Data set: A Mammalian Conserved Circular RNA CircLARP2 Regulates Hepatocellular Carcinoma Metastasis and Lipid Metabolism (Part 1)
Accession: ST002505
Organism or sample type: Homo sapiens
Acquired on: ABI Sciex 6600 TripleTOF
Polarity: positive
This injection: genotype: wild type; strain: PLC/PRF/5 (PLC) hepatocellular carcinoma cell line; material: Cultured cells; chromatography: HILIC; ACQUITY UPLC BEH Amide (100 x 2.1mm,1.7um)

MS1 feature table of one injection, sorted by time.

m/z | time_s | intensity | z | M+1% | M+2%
1085.0195 | 1108 | 3.0e6 | 1 | 88 | -
1630.5210 | 1108 | 2.5e6 | 1 | 37 | -
997.9160 | 1108 | 2.2e6 | - | - | -
1045.9105 | 1108 | 1.9e6 | 1 | 100 | -
695.5744 | 1108 | 1.8e6 | - | - | -
1040.9554 | 1109 | 2.3e7 | 1 | 93 | -
922.8553 | 1109 | 2.1e7 | 1 | 75 | 21
688.6308 | 1109 | 6.6e6 | - | - | -
927.8106 | 1109 | 6.0e6 | 1 | 74 | 32
1035.8708 | 1109 | 4.4e6 | 1 | 103 | 42
383.3663 | 1109 | 4.4e6 | 1 | 25 | -
1099.0357 | 1109 | 3.9e6 | 1 | 82 | 45
675.6038 | 1109 | 3.8e6 | 1 | 50 | -
1069.9888 | 1109 | 2.6e6 | 1 | 103 | -
971.9136 | 1109 | 2.3e6 | - | - | -
854.7728 | 1109 | 2.4e7 | 1 | 70 | 24
859.7288 | 1109 | 6.1e6 | 1 | 71 | 25
1059.0019 | 1109 | 5.8e6 | 1 | 74 | -
1022.9441 | 1109 | 2.0e6 | 1 | 67 | -
1009.8536 | 1110 | 9.0e6 | 1 | 76 | 29
1073.0179 | 1110 | 7.1e6 | 1 | 75 | 35
933.9042 | 1110 | 3.0e6 | 1 | 58 | -
1046.9998 | 1111 | 4.9e6 | 1 | 70 | 30
1032.9822 | 1111 | 4.0e6 | 1 | 69 | 19
1066.9679 | 1111 | 2.9e6 | 1 | 70 | -
383.3299 | 1111 | 2.5e6 | - | - | -
633.6162 | 1112 | 8.8e6 | 1 | 38 | 12
941.8493 | 1112 | 6.8e6 | 1 | 70 | -
983.8375 | 1112 | 6.6e6 | 1 | 63 | 34
932.9019 | 1112 | 3.1e6 | - | - | -
911.8388 | 1112 | 2.7e6 | 1 | 65 | -
1052.9368 | 1112 | 2.1e6 | 1 | 59 | -
769.6803 | 1112 | 1.7e6 | 1 | 61 | -
906.8845 | 1113 | 4.9e6 | 1 | 78 | 26
1241.0188 | 1113 | 4.5e6 | 1 | 82 | 40
607.6009 | 1113 | 4.4e6 | 1 | 47 | -
743.6645 | 1113 | 4.1e6 | 1 | 70 | -
970.9148 | 1113 | 2.5e6 | - | - | -
738.7099 | 1113 | 2.2e6 | 1 | 50 | -
880.8687 | 1113 | 1.8e6 | - | - | -
1028.9562 | 1114 | 2.1e7 | 1 | 81 | 66
1056.9856 | 1114 | 3.8e6 | 1 | 84 | -
1007.8957 | 1114 | 8.3e6 | 1 | 80 | 27
1033.9118 | 1114 | 2.7e6 | 1 | 93 | -
923.8369 | 1114 | 2.4e6 | - | - | -
1054.9735 | 1114 | 2.3e6 | 1 | 80 | -
729.6754 | 1114 | 2.1e6 | 1 | 54 | -
981.8790 | 1115 | 5.7e6 | 1 | 81 | 22
617.5494 | 1115 | 1.7e6 | 1 | 41 | -
673.6478 | 1116 | 1.4e7 | 1 | 49 | -
703.6589 | 1116 | 9.2e6 | 1 | 47 | 15
974.9466 | 1116 | 6.8e6 | 1 | 56 | -
951.8684 | 1116 | 6.8e6 | 1 | 73 | 27
972.9306 | 1116 | 6.7e6 | 1 | 67 | -
677.6452 | 1116 | 3.0e6 | 1 | 69 | -
946.9142 | 1117 | 2.7e7 | 1 | 70 | -
563.5387 | 1117 | 1.1e7 | - | - | -
925.8532 | 1117 | 9.8e6 | 1 | 70 | 22
950.9074 | 1117 | 9.8e6 | 1 | 60 | 24
675.6617 | 1117 | 4.7e6 | 1 | 55 | -
1518.3873 | 1117 | 4.3e6 | 1 | 103 | 68
929.8868 | 1117 | 2.7e6 | 1 | 65 | -
566.5578 | 1117 | 2.6e6 | - | - | -
1539.4511 | 1117 | 2.5e6 | 1 | 116 | 86
941.8272 | 1117 | 1.8e6 | - | - | -
783.6969 | 1117 | 2.1e7 | 1 | 61 | 17
537.5233 | 1117 | 1.0e7 | 1 | 40 | 7
903.8719 | 1117 | 3.6e6 | 1 | 79 | 22
635.5960 | 1117 | 2.5e6 | 1 | 42 | -
1020.9280 | 1117 | 2.0e6 | - | - | -
1513.4355 | 1118 | 2.5e7 | 1 | 105 | 68
1130.0586 | 1118 | 4.0e6 | 1 | 90 | 46
1264.0237 | 1118 | 2.5e6 | 1 | 114 | 56
1286.0046 | 1118 | 2.5e6 | 1 | 89 | 50
1365.1435 | 1118 | 2.5e6 | 1 | 108 | 66
806.7731 | 1118 | 2.4e6 | 1 | 71 | -
761.7164 | 1118 | 2.4e6 | 1 | 75 | -
899.8380 | 1118 | 1.9e6 | 1 | 58 | -
895.6785 | 1118 | 1.8e6 | - | - | -
1281.0499 | 1119 | 2.8e7 | 1 | 97 | 48
894.8827 | 1119 | 9.6e6 | 1 | 64 | 17
1068.9870 | 1119 | 7.2e6 | 1 | 83 | -
1071.0004 | 1119 | 7.0e6 | 1 | 66 | -
735.6998 | 1119 | 5.8e6 | 1 | 57 | 45
1471.3960 | 1119 | 5.3e6 | 1 | 48 | 27
313.2881 | 1119 | 3.7e6 | - | - | -
1470.3912 | 1119 | 3.5e6 | - | - | -
1309.0792 | 1119 | 2.7e6 | 1 | 92 | 59
327.3039 | 1119 | 2.1e6 | - | - | -
205.1946 | 1119 | 2.1e6 | - | - | -
1078.9501 | 1119 | 1.9e6 | 1 | 81 | -
1104.0435 | 1120 | 2.8e7 | 1 | 87 | 39
677.6202 | 1120 | 1.7e7 | 1 | 56 | 13
243.2102 | 1120 | 1.5e7 | 1 | 18 | -
257.2258 | 1120 | 1.3e7 | 1 | 22 | -
1492.3719 | 1120 | 1.3e7 | 1 | 109 | 73
215.1790 | 1120 | 1.1e7 | 1 | 18 | -
287.2726 | 1120 | 1.0e7 | 1 | 22 | -
259.2414 | 1120 | 9.0e6 | 1 | 23 | -
229.1946 | 1120 | 7.1e6 | 1 | 18 | -
273.2570 | 1120 | 6.8e6 | 1 | 18 | -
247.2414 | 1120 | 6.4e6 | - | - | -
203.1790 | 1120 | 6.1e6 | 1 | 20 | -
201.1633 | 1120 | 6.0e6 | 1 | 15 | -
367.3350 | 1120 | 5.8e6 | 1 | 34 | -
743.6899 | 1120 | 5.5e6 | 1 | 53 | 19
233.2258 | 1120 | 5.4e6 | 1 | 22 | -
219.2102 | 1120 | 4.5e6 | - | - | -
1047.9280 | 1120 | 4.3e6 | 1 | 53 | 14
217.1946 | 1120 | 4.2e6 | - | - | -
261.2571 | 1120 | 3.6e6 | - | - | -
773.6560 | 1120 | 3.6e6 | 1 | 53 | 15
245.2258 | 1120 | 3.1e6 | 1 | 16 | -
632.5683 | 1120 | 2.7e6 | - | - | -
981.8585 | 1120 | 2.7e6 | 1 | 78 | -
217.1066 | 1120 | 2.4e6 | - | - | -
695.5747 | 1120 | 2.1e6 | 1 | 55 | -
299.2726 | 1120 | 2.1e6 | - | - | -
255.2101 | 1120 | 2.1e6 | - | - | -
285.2569 | 1120 | 2.1e6 | - | - | -
221.2258 | 1120 | 1.7e6 | - | - | -
1050.9749 | 1120 | 1.7e6 | - | - | -
651.6054 | 1120 | 1.4e7 | 1 | 51 | 13
623.5750 | 1120 | 1.2e7 | 1 | 48 | -
950.8873 | 1120 | 9.9e6 | 1 | 56 | 22
856.7886 | 1120 | 7.4e6 | 1 | 66 | 23
955.8438 | 1120 | 2.3e6 | - | - | -
1021.9116 | 1121 | 1.4e7 | 1 | 72 | 26
1461.4038 | 1121 | 1.2e7 | 1 | 112 | 67
1101.0500 | 1121 | 3.2e6 | 1 | 81 | 25
1087.0329 | 1121 | 2.2e6 | 1 | 70 | -
691.6582 | 1122 | 1.9e7 | 1 | 44 | 13
1075.0343 | 1122 | 4.2e6 | 1 | 68 | -
1011.8691 | 1122 | 3.0e6 | 1 | 78 | -
1435.3883 | 1122 | 3.0e6 | 1 | 98 | -
1037.8852 | 1122 | 2.9e6 | 1 | 64 | -
960.9339 | 1122 | 2.4e6 | 1 | 68 | -
1466.3572 | 1122 | 2.2e6 | 1 | 118 | 62
1061.0159 | 1122 | 2.1e6 | 1 | 77 | 32
726.7106 | 1122 | 1.9e6 | 1 | 58 | -
861.7431 | 1122 | 1.9e6 | 1 | 77 | -
995.8959 | 1123 | 1.7e7 | 1 | 66 | 21
383.3663 | 1123 | 1.6e7 | 1 | 33 | 4
882.8039 | 1123 | 8.4e6 | 1 | 64 | 21
661.6480 | 1123 | 4.8e6 | 1 | 53 | 14
934.9166 | 1123 | 4.0e6 | 1 | 70 | 26
969.8800 | 1123 | 4.0e6 | 1 | 62 | -
887.7594 | 1123 | 3.4e6 | 1 | 44 | -
1501.4345 | 1123 | 3.1e6 | 1 | 105 | 68
301.2882 | 1123 | 2.4e6 | - | - | -
1506.3884 | 1123 | 2.0e6 | 1 | 72 | -
381.3506 | 1124 | 5.7e6 | 1 | 29 | -
1056.9885 | 1124 | 3.7e6 | 1 | 91 | 77
635.6322 | 1124 | 3.1e6 | 1 | 46 | -
797.7111 | 1124 | 2.4e6 | 1 | 57 | -
1475.4196 | 1124 | 2.1e6 | 1 | 124 | 56
1030.9712 | 1126 | 1.5e7 | 1 | 78 | 41
771.6966 | 1126 | 1.3e7 | 1 | 56 | 17
766.7418 | 1126 | 5.5e6 | 1 | 65 | 19
1516.4540 | 1126 | 3.2e6 | 1 | 68 | -
1000.9613 | 1126 | 2.8e6 | 1 | 77 | -
1521.4107 | 1126 | 2.5e6 | - | - | -
1035.9274 | 1126 | 2.5e6 | 1 | 58 | -
951.8708 | 1126 | 2.0e6 | - | - | -
1004.9546 | 1127 | 1.4e7 | 1 | 71 | 32
974.9457 | 1127 | 1.4e7 | 1 | 76 | -
701.6790 | 1127 | 7.9e6 | 1 | 46 | 18
663.6278 | 1127 | 5.4e6 | 1 | 48 | 12
979.8999 | 1127 | 4.2e6 | 1 | 78 | 27
1002.9795 | 1127 | 3.9e6 | 1 | 73 | -
978.9361 | 1127 | 3.8e6 | 1 | 56 | 18
1009.9111 | 1127 | 2.0e6 | 1 | 75 | 29
675.6636 | 1128 | 2.6e7 | 1 | 51 | 14
948.9298 | 1128 | 1.9e7 | 1 | 67 | 33
953.8851 | 1128 | 1.1e7 | 1 | 70 | 22
563.5388 | 1128 | 9.1e6 | 1 | 39 | -
565.5545 | 1128 | 3.8e6 | 1 | 39 | -
1099.0314 | 1129 | 2.7e6 | 1 | 64 | -
1097.0185 | 1129 | 2.4e6 | 1 | 89 | -
931.9038 | 1129 | 2.3e6 | 1 | 61 | -
1075.9595 | 1129 | 1.9e6 | 1 | 82 | -
649.6478 | 1130 | 1.8e7 | 1 | 47 | 12
1071.0030 | 1130 | 1.4e7 | 1 | 79 | 61
922.9143 | 1130 | 9.6e6 | 1 | 67 | 22
537.5232 | 1130 | 7.8e6 | 1 | 42 | 8
927.8693 | 1130 | 3.8e6 | 1 | 65 | 19
1263.1852 | 1130 | 3.6e6 | 1 | 98 | 48
649.5906 | 1131 | 1.2e7 | 1 | 49 | -
1005.9385 | 1131 | 6.7e6 | - | - | -
705.6516 | 1131 | 4.2e6 | 1 | 51 | 12
1049.9431 | 1131 | 4.0e6 | 1 | 68 | 26
621.5593 | 1131 | 3.2e6 | 1 | 51 | -
1548.4346 | 1131 | 8.5e6 | 1 | 115 | 70
623.5749 | 1131 | 4.8e6 | 1 | 58 | 13
719.6893 | 1131 | 4.1e6 | 1 | 39 | -
1023.9269 | 1131 | 4.0e6 | 1 | 68 | 27
745.7055 | 1131 | 3.8e6 | 1 | 64 | 19
1526.4531 | 1131 | 2.2e6 | 1 | 96 | 64
1132.0751 | 1132 | 1.4e7 | 1 | 78 | 36
992.9551 | 1132 | 1.3e7 | 1 | 78 | 24
